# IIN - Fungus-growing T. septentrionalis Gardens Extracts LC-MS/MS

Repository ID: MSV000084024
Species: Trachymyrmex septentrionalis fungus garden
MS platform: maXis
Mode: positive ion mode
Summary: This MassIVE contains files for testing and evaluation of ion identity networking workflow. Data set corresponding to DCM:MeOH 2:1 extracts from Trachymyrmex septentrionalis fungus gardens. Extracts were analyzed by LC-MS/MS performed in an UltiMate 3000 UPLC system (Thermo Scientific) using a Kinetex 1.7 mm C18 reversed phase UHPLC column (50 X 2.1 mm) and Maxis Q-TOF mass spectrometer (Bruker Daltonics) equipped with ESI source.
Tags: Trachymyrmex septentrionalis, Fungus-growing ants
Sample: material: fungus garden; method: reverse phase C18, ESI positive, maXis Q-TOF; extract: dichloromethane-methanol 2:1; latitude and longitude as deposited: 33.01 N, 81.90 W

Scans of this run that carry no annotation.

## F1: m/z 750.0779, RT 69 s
**25-100%** 129.053, 705.968
**5-25%** 100.998, 133.980, 171.100, 255.205, 369.047, 437.242, 438.959, 467.135, 578.533, 601.972, 602.027, 614.992, 622.014, 643.998, 706.035, 715.970

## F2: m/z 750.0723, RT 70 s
**25-100%** 129.053, 622.031
**5-25%** 129.103, 280.126, 334.916, 372.159, 402.165, 453.036, 515.117, 522.043, 542.008, 552.177, 584.215, 602.023, 660.000, 705.982, 706.018, 707.999

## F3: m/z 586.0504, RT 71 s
**25-100%** 558.015
**5-25%** 171.096, 244.130, 258.885, 266.958, 268.981, 331.955, 333.011, 351.973, 409.988, 411.972, 413.968, 420.136, 428.984, 430.795, 455.982, 456.020, 475.994

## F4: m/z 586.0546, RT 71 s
**25-100%** 455.983, 558.011
**5-25%** 224.072, 272.954, 277.117, 290.018, 304.937, 310.894, 314.919, 314.949, 338.960, 349.947, 361.041, 384.993, 475.999, 476.331, 480.127, 584.531

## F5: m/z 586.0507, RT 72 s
**25-100%** 558.019, 586.046
**5-25%** 109.099, 230.998, 245.111, 245.943, 289.936, 331.964, 336.944, 349.955, 351.965, 385.021, 393.967, 396.943, 413.975, 476.003, 559.019, 569.296

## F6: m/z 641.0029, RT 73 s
**25-100%** 269.008, 269.167, 298.981, 310.976, 400.917, 538.032, 602.018
**5-25%** 237.096, 376.926, 408.955, 416.048, 423.003, 443.231, 454.101, 512.135, 514.736, 604.267, 639.329

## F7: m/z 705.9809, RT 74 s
**25-100%** 173.050, 202.108, 288.935, 318.097, 321.253, 335.096, 349.158, 353.955, 471.213, 582.010, 588.214, 599.958, 602.029, 622.029, 637.972, 644.009, 687.965, 703.993

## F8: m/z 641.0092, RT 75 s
**25-100%** 258.991, 285.284, 293.145, 294.049, 326.819, 362.890, 403.012, 410.150, 412.225, 439.017, 495.337, 534.071, 539.996, 541.998, 594.373, 601.967, 602.033, 638.294

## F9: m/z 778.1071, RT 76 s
**25-100%** 157.080
**5-25%** 158.093, 163.018, 326.927, 328.977, 358.765, 449.944, 467.165, 488.854, 510.177, 527.353, 532.940, 534.346, 539.854, 622.019, 635.801, 686.117, 689.918

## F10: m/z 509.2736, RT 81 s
**25-100%** 249.161
**5-25%** 214.044, 240.916, 248.277, 250.163, 251.164, 261.122, 275.089, 275.868, 331.079, 336.058, 340.080, 346.053, 392.144, 400.992, 401.072, 452.191

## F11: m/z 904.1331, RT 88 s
**25-100%** 283.106, 644.006
**5-25%** 212.951, 262.131, 284.121, 319.047, 335.045, 353.049, 357.963, 403.004, 450.804, 468.948, 481.864, 520.700, 545.994, 563.089, 645.012, 700.547

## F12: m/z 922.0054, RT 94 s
**25-100%** 922.009
**5-25%** 139.982, 152.078, 275.152, 305.249, 401.179, 450.916, 465.980, 512.130, 520.097, 532.917, 542.889, 543.617, 574.146, 589.751, 644.001, 655.152, 677.958

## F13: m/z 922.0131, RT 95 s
**25-100%** 922.010
**5-25%** 227.091, 264.121, 283.098, 301.148, 392.160, 406.133, 413.977, 428.925, 485.015, 620.218, 707.095, 721.087, 875.068, 919.055
**0-5%** 441.951, 531.110, 607.558

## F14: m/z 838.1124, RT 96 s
**25-100%** 217.096, 622.027, 644.014
**5-25%** 144.079, 173.049, 221.033, 284.107, 329.022, 468.077, 488.012, 506.955, 621.950, 623.031, 642.112, 646.025, 656.148, 801.709
**0-5%** 161.023

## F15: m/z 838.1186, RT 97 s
**25-100%** 144.080, 622.023, 644.009
**5-25%** 132.078, 145.087, 150.055, 207.028, 217.096, 217.115, 284.062, 381.152, 487.120, 623.045, 644.118, 645.031
**0-5%** 429.091, 621.718, 753.104

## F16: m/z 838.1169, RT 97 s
**25-100%** 144.083, 622.034
**5-25%** 175.030, 217.094, 217.121, 269.109, 292.178, 325.919, 449.272, 516.089, 539.989, 541.006, 623.040, 644.006, 645.012, 677.978
**0-5%** 453.089, 501.902

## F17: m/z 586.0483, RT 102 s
**25-100%** 558.018, 586.047
**5-25%** 148.064, 256.978, 285.955, 298.905, 315.129, 327.140, 339.219, 391.988, 393.969, 413.980, 449.894, 455.988, 456.993, 475.996, 496.006, 559.012

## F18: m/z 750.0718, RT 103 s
**25-100%** 129.054, 622.027, 705.980
**5-25%** 130.057, 130.156, 163.059, 203.099, 429.942, 473.087, 516.247, 523.012, 602.012, 610.833, 648.099, 704.996, 708.984, 713.950, 723.923

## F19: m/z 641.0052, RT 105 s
**25-100%** 212.926, 339.000, 346.945, 395.999, 449.246, 453.997, 456.005, 475.994, 524.169, 542.023, 562.023, 567.104, 581.914, 602.017, 602.056, 602.142, 604.031, 641.001

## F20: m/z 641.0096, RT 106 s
**25-100%** 247.074, 257.092, 282.086, 332.222, 370.970, 373.143, 401.948, 480.019, 518.004, 525.048, 542.023, 581.983, 582.028, 602.033, 602.083, 604.037, 637.975, 641.003

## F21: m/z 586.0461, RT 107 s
**25-100%** 558.016
**5-25%** 95.054, 145.015, 168.000, 238.066, 320.112, 336.975, 346.135, 351.994, 393.966, 411.988, 414.029, 433.959, 475.952, 475.992, 485.163, 540.046, 586.047

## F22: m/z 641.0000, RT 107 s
**25-100%** 214.922, 228.894, 263.061, 304.835, 324.226, 329.944, 361.065, 391.953, 411.123, 538.086, 540.056, 561.997, 579.961, 582.055, 602.013, 602.052, 637.987, 640.994

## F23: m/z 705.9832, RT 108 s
**25-100%** 191.061, 199.103, 383.167, 540.000, 544.990, 551.351, 577.001, 601.967, 602.026, 602.932, 622.021, 644.005, 644.066, 685.997
**5-25%** 203.019, 451.927, 578.825, 646.042

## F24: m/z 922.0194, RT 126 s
**25-100%** 922.009
**5-25%** 175.043, 201.048, 238.948, 264.887, 301.076, 303.202, 435.976, 577.909, 613.066, 622.030, 644.020, 655.633, 679.911, 694.986, 696.933, 723.001, 791.021

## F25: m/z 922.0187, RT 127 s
**25-100%** 301.149, 922.029
**5-25%** 175.036, 302.147, 335.005, 429.170, 451.100, 539.958, 587.070, 612.320, 635.250, 651.518, 652.177, 677.948, 715.248, 727.839, 789.981, 820.313

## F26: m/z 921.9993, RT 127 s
**25-100%** 280.105, 298.054, 301.145, 304.126, 427.725, 442.876, 451.132, 529.049, 531.095, 552.217, 578.914, 644.026, 741.248, 753.869, 805.848, 834.944, 862.799, 919.417

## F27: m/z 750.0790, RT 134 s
**25-100%** 129.051
**5-25%** 129.129, 130.060, 188.022, 233.102, 313.778, 427.150, 518.013, 602.014, 620.003, 622.030, 684.326, 697.943, 705.056, 705.990, 706.992, 715.969, 719.288

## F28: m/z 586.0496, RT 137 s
**25-100%** 475.999, 558.023
**5-25%** 172.882, 219.020, 234.989, 285.957, 303.064, 333.161, 350.994, 378.962, 386.967, 389.977, 393.962, 400.873, 455.995, 495.981, 540.019, 559.011

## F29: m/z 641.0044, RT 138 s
**25-100%** 245.164, 256.078, 286.989, 307.990, 309.988, 402.811, 455.987, 480.134, 495.759, 555.059, 558.781, 602.020, 603.015, 622.055
**5-25%** 351.092, 369.114, 566.288, 568.115

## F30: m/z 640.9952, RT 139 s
**25-100%** 602.030
**5-25%** 246.001, 313.237, 385.044, 395.067, 411.145, 432.971, 465.146, 497.998, 539.994, 541.996, 556.215, 556.259, 562.040, 603.013, 603.240, 622.034, 623.029
